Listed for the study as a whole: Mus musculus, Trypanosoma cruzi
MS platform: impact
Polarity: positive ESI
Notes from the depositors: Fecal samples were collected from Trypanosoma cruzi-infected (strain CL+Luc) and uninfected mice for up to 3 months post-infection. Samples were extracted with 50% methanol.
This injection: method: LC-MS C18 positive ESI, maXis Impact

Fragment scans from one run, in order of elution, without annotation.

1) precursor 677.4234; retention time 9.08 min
strong (>30%): 677.423
medium (5-30%): 200.952 226.953 265.963 477.320 505.278 562.338 565.295 613.362 617.401 618.404 674.463 675.464
weak (<5%): 90.977 252.875 297.099 346.787 393.156

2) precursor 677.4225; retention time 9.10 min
strong (>30%): 677.422
medium (5-30%): 90.976 158.963 200.952 226.953 265.959 279.086 337.110 505.274 565.302 617.402 618.408 674.462 675.460
weak (<5%): 336.927 365.132

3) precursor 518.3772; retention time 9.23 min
strong (>30%): 361.194 417.256
medium (5-30%): 305.132 362.197 418.260 473.318 474.323
weak (<5%): 249.067 306.134 363.200 419.264 451.378

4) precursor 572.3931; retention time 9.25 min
strong (>30%): 572.393
medium (5-30%): 202.123 248.129 266.139 400.246 460.268 512.373
weak (<5%): 101.071 174.129 175.112 203.128 220.134 230.119 249.131 267.143 288.121 317.173 348.143 401.249 461.271 462.270 513.375

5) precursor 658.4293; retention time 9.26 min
strong (>30%): 658.428
medium (5-30%): 228.139 246.150 274.144 292.155 310.165 486.282 546.304 598.408 599.417
weak (<5%): 201.128 247.136 252.874 256.131 293.159 374.156 426.262 487.289 538.385 547.305 600.435 655.459

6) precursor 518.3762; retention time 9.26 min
strong (>30%): 361.192 417.256
medium (5-30%): 158.965 184.892 305.130 306.135 362.196 418.260 473.318 474.319
weak (<5%): 129.988 249.068 417.201

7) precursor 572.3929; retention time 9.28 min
strong (>30%): 572.393
medium (5-30%): 202.123 248.129 266.140 400.247 460.267 461.271 512.372 513.375
weak (<5%): 174.128 175.113 203.125 220.133 221.122 230.118 249.132 267.142 288.121 317.174 348.144 401.249 462.274

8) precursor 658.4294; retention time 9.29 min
strong (>30%): 658.429
medium (5-30%): 228.140 246.152 252.879 274.146 292.156 486.282 546.304 598.407 599.412
weak (<5%): 184.890 200.146 226.950 275.149 293.158 310.166 320.865 374.157 426.266 487.285 538.388 547.309

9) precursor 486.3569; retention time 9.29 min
strong (>30%): 486.356
medium (5-30%): 262.106 374.230 375.236
weak (<5%): 90.979 158.966 216.921 226.951 376.239 483.384 483.538 484.473 484.534

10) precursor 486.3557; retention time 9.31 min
strong (>30%): 374.231 486.356
medium (5-30%): 262.106 375.233
weak (<5%): 90.979 158.964 216.923 226.951 244.098 263.112 376.229 483.529

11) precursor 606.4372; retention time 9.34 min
strong (>30%): 217.122 258.148 276.161 322.167 336.181 434.289 606.436
medium (5-30%): 128.954 129.985 190.124 197.977 200.952 226.952 235.133 265.962 277.161 323.168 337.187 364.178 435.294 494.319 603.474

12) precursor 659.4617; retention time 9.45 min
strong (>30%): 599.443 659.460
medium (5-30%): 184.890 223.146 226.952 239.094 252.877 269.152 320.866 321.869 353.208 443.326 465.331 487.318 577.454 600.442
weak (<5%): 129.990 158.966 335.201 381.276 456.835 578.463

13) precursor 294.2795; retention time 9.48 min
strong (>30%): 294.281
medium (5-30%): 90.977
weak (<5%): 97.054 110.060 158.965

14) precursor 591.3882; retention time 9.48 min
strong (>30%): 591.387
medium (5-30%): 252.878 479.262
weak (<5%): 165.055 184.889 193.050 195.062 211.061 213.077 229.074 285.134 320.866 480.265 481.278 482.283 531.365 532.366 533.380 535.331 536.324 588.412 588.556

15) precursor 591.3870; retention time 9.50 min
strong (>30%): 591.387
medium (5-30%): 213.077 252.876 479.262 481.278
weak (<5%): 184.888 193.051 211.060 216.925 226.950 229.071 285.135 320.863 388.860 419.244 480.261 531.361 533.383 535.317 588.417 588.559 589.431

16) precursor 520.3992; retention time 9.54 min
strong (>30%): 250.144 520.400
medium (5-30%): 149.096 184.888 190.123 191.108 209.117 232.133 251.150 278.141 296.150 297.154 408.278
weak (<5%): 71.086 163.113 219.098 252.149 252.878 279.146 409.271

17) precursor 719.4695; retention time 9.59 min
strong (>30%): 719.472
medium (5-30%): 226.949 607.348 717.551
weak (<5%): 158.964 251.092 267.084 327.169 549.334 608.344 717.438

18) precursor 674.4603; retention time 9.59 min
strong (>30%): 294.135 674.461
medium (5-30%): 166.095 250.144 293.172 295.135 335.219 391.283 421.258 477.320 671.460 672.469
weak (<5%): 151.070 230.117 266.142 312.148 350.195 392.287 422.260 478.320 502.327 562.343

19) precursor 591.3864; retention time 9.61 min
strong (>30%): 591.387
medium (5-30%): 211.061 419.240 479.262 480.267 531.365 532.369 588.554
weak (<5%): 165.055 193.053 212.063 213.077 335.220 367.135 391.285 418.234 420.243 475.302 481.277 533.383 588.423 589.426

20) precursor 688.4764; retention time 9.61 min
strong (>30%): 251.092 269.103 631.419 686.460 688.475
medium (5-30%): 187.076 205.086 223.098 233.081 252.095 270.107 308.149 325.166 459.272 516.329 519.293 571.396 576.350 579.312 628.455 629.460 632.420

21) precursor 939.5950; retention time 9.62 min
strong (>30%): 939.595
weak (<5%): 415.176 416.179 472.240 527.298 528.302 582.245

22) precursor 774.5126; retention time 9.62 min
strong (>30%): 774.513
medium (5-30%): 334.167 714.491 715.496 772.499
weak (<5%): 260.163 270.151 277.107 288.158 295.119 306.170 316.154 332.151 335.172 352.176 602.363 603.370 654.469 662.396 712.474 713.477 716.501

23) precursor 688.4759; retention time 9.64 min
strong (>30%): 251.092 269.103 688.477
medium (5-30%): 205.087 223.097 233.081 270.107 308.149 325.165 516.330 519.293 628.454 629.460 631.418 632.428 686.462
weak (<5%): 187.077 252.094 307.153 571.396 576.351 579.316

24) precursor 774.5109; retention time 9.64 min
strong (>30%): 774.512
medium (5-30%): 226.953 295.117 334.163 352.177 714.492 715.495 772.495
weak (<5%): 158.965 242.155 259.099 260.164 277.110 288.161 306.172 316.156 332.150 335.166 602.367 605.402 654.464 712.470

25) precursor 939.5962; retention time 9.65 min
strong (>30%): 939.595
weak (<5%): 158.966 226.952 362.923 415.175 430.908 527.305 528.306 529.312 937.568

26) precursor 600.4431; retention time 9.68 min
strong (>30%): 225.076 545.381
medium (5-30%): 158.965 161.061 179.071 189.056 197.082 207.066 226.079 226.951 281.140 433.257 488.298 490.316 493.278
weak (<5%): 90.978 151.076 264.123 299.148 321.133 489.311 491.313

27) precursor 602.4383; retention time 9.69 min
strong (>30%): 225.077 545.383 602.440
medium (5-30%): 161.060 179.071 189.055 197.082 207.066 226.080 321.132 433.257 488.299 490.315 493.278 546.386 600.425
weak (<5%): 151.075 281.140 299.150 434.261 489.317 494.285

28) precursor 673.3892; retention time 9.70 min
strong (>30%): 605.402 606.403
medium (5-30%): 225.076 226.953 265.963 545.380 602.437 603.443 607.409
weak (<5%): 128.952 129.991 158.965 207.067 252.880 293.173 433.253 489.318 493.275 608.417

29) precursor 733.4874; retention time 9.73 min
strong (>30%): 226.951 733.485
medium (5-30%): 158.965 561.339 621.363 673.464 730.518 731.525
weak (<5%): 90.975 252.881 265.964 279.085 294.939 297.095 362.933 449.214 562.342 604.454 605.396 618.403 622.371 730.459

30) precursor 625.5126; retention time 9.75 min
strong (>30%): 622.028
medium (5-30%): 540.006 623.033
weak (<5%): 226.953 393.971 455.987 475.996 477.990 541.010 558.016

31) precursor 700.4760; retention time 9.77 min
strong (>30%): 226.952 700.478
medium (5-30%): 158.965 320.151 528.330 588.354 640.458
weak (<5%): 90.976 216.925 246.149 256.135 265.110 274.145 292.151 302.143 321.153 337.101 362.926 416.202 430.922 589.346 641.458

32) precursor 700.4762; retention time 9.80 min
strong (>30%): 700.477
medium (5-30%): 226.952 320.150 528.331 640.454
weak (<5%): 90.978 158.965 246.151 256.135 274.144 292.153 294.943 302.139 321.150 362.927 376.215 416.203 529.330 588.349 589.348 641.456 642.454

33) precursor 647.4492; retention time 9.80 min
strong (>30%): 647.449
medium (5-30%): 535.326 536.324
weak (<5%): 158.964 216.920 226.954 243.941 311.070 405.189 423.203 424.199 517.313 518.308 519.367 537.327 645.509

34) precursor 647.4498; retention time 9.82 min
strong (>30%): 647.449
medium (5-30%): 535.324
weak (<5%): 90.978 158.964 216.923 226.953 265.966 293.072 405.188 423.202 424.197 517.312 518.324 519.364 520.370 535.202 536.329 537.331 645.475

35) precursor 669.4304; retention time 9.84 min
strong (>30%): 226.952 669.431
medium (5-30%): 90.976 129.989 158.964 227.953 265.958 362.925 557.307 622.025
weak (<5%): 197.972 200.953 216.924 315.045 558.303

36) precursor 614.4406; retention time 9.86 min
strong (>30%): 614.440
medium (5-30%): 502.315 503.317
weak (<5%): 158.966 184.892 204.138 216.923 226.955 320.864 372.177 390.187 391.194 446.252 502.231 503.263 504.316 558.379

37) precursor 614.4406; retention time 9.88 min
strong (>30%): 614.440
medium (5-30%): 390.190 502.314 503.317
weak (<5%): 129.989 158.968 216.926 226.952 372.181 391.194 428.243 446.253 504.326 558.376

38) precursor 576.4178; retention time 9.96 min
strong (>30%): 307.112 363.172 419.237
medium (5-30%): 90.975 129.989 158.966 184.892 226.951 251.043 308.113 364.176 420.240 475.300 476.301 520.356
weak (<5%): 310.837 576.412

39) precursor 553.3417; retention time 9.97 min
strong (>30%): 497.280 498.285 550.630
medium (5-30%): 158.965 216.925 226.951 441.213 442.219 497.230 551.627
weak (<5%): 80.947 128.955 129.989 441.178 499.297

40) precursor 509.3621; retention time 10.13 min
strong (>30%): 509.360
medium (5-30%): 90.976 184.891 285.112 397.235 398.240
weak (<5%): 129.988 158.967 216.923 256.258 507.332

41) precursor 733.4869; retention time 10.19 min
strong (>30%): 733.486
medium (5-30%): 158.964 226.952 279.086 297.097 621.365 673.464 730.522 731.528
weak (<5%): 90.977 129.989 207.100 235.098 265.962 280.091 298.100 353.162 362.927 561.340 618.404 674.469 675.479

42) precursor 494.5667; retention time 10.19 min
strong (>30%): 494.567
medium (5-30%): 90.977 158.965 226.954
weak (<5%): 184.890 242.288 252.874 270.318

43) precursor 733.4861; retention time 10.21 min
strong (>30%): 733.485
medium (5-30%): 226.952 279.088 297.098 673.464 674.470 730.520 731.527
weak (<5%): 158.964 207.103 233.080 235.100 265.962 280.089 298.104 353.158 362.928 561.343 618.401 621.360 622.372 675.479

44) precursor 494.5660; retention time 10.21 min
strong (>30%): 494.567
medium (5-30%): 90.977 158.965 226.953
weak (<5%): 184.894 242.285

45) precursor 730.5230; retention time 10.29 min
strong (>30%): 226.952 279.090 294.134 297.097 730.524
medium (5-30%): 129.987 158.965 233.082 239.092 251.095 252.879 265.963 320.867 353.160 362.929 391.281 477.326 478.318 561.343 621.356 673.464 728.511

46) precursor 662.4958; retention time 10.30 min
strong (>30%): 662.497
medium (5-30%): 158.964 226.952 252.876 550.370
weak (<5%): 90.977 129.989 184.890 216.918 255.933 265.964 308.190 320.866 336.176 337.170 362.924 420.311 421.321 438.239 551.370 659.437 660.482

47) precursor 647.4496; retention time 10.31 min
strong (>30%): 647.450
medium (5-30%): 535.325 536.327
weak (<5%): 213.076 229.071 405.187 423.200 424.201 461.249 479.261 537.337 538.342 591.387

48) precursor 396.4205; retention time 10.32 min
strong (>30%): 396.422
medium (5-30%): 90.977 158.967 172.169 200.201 226.951 256.264
weak (<5%): 284.296

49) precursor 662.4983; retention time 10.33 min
strong (>30%): 226.953 662.494
medium (5-30%): 90.972 129.988 158.965 184.888 216.925 218.924 252.882 255.930 265.963 294.938 320.866 322.873 336.187 388.852 420.306 550.368 551.330

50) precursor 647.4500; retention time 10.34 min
strong (>30%): 647.450
medium (5-30%): 535.325 536.329
weak (<5%): 195.067 213.077 226.954 423.200 424.203 461.255 477.321 479.262 537.339 538.338 589.442 590.446 591.385 592.393 644.487 645.489

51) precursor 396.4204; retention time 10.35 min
strong (>30%): 396.422
medium (5-30%): 90.976 144.138 158.963 172.171 226.953
weak (<5%): 184.888 284.300 285.299

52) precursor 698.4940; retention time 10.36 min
strong (>30%): 226.953 698.489
medium (5-30%): 90.977 119.083 158.965 265.965 362.927 695.499
weak (<5%): 129.988 216.923 227.957 294.947 696.480

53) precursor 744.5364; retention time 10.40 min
strong (>30%): 251.092 269.103 742.526 744.539
medium (5-30%): 158.963 205.087 223.095 226.952 233.082 252.096 265.964 308.151 575.358 635.377 684.512 687.480 688.485
weak (<5%): 187.077 270.107 572.392 627.460 632.414

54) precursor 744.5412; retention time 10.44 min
strong (>30%): 251.092 744.542
medium (5-30%): 129.987 158.963 205.086 226.952 233.082 252.095 265.963 269.103 308.150 632.413 684.523 687.478 742.525
weak (<5%): 223.097 381.229 463.234 572.393 635.370 685.529 688.479

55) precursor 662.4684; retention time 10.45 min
strong (>30%): 549.341 662.469
medium (5-30%): 158.965 225.076 226.953 437.216 550.344 601.443 659.503
weak (<5%): 129.988 179.069 197.082 207.066 226.080 320.863 377.195 419.204 438.216 489.320 551.346 602.447 660.512

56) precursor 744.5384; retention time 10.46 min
strong (>30%): 744.539
medium (5-30%): 205.087 226.953 251.092 265.963 269.106 308.154 684.518 742.523
weak (<5%): 90.979 129.988 158.963 200.956 216.923 223.098 233.083 252.092 572.401 575.360 632.417 685.526 687.479

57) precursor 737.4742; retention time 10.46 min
strong (>30%): 158.964 226.952 737.477
medium (5-30%): 90.978 197.974 216.924 227.954 265.965 294.937 308.148 362.927 575.430 735.432
weak (<5%): 129.986 226.918 333.954 430.906 493.679 576.431 734.429 735.717

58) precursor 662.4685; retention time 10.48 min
strong (>30%): 225.077 549.341 662.469
medium (5-30%): 179.071 207.066 226.079 377.195 437.215 489.318 550.343 601.443 602.450 659.504
weak (<5%): 161.060 189.055 197.082 226.952 243.087 490.324 551.345 603.446 660.508

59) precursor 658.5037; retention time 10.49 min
strong (>30%): 225.077 549.340 601.445 656.486 658.502
medium (5-30%): 161.061 179.070 189.054 197.081 207.066 226.080 243.087 377.193 437.215 489.319 490.321 544.363 546.375 550.345 602.446
weak (<5%): 432.237 545.365

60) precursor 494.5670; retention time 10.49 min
strong (>30%): 381.264 494.566
medium (5-30%): 90.976 158.965 226.954 269.139 382.265
weak (<5%): 129.988 184.887 223.135 270.317 381.202 383.273
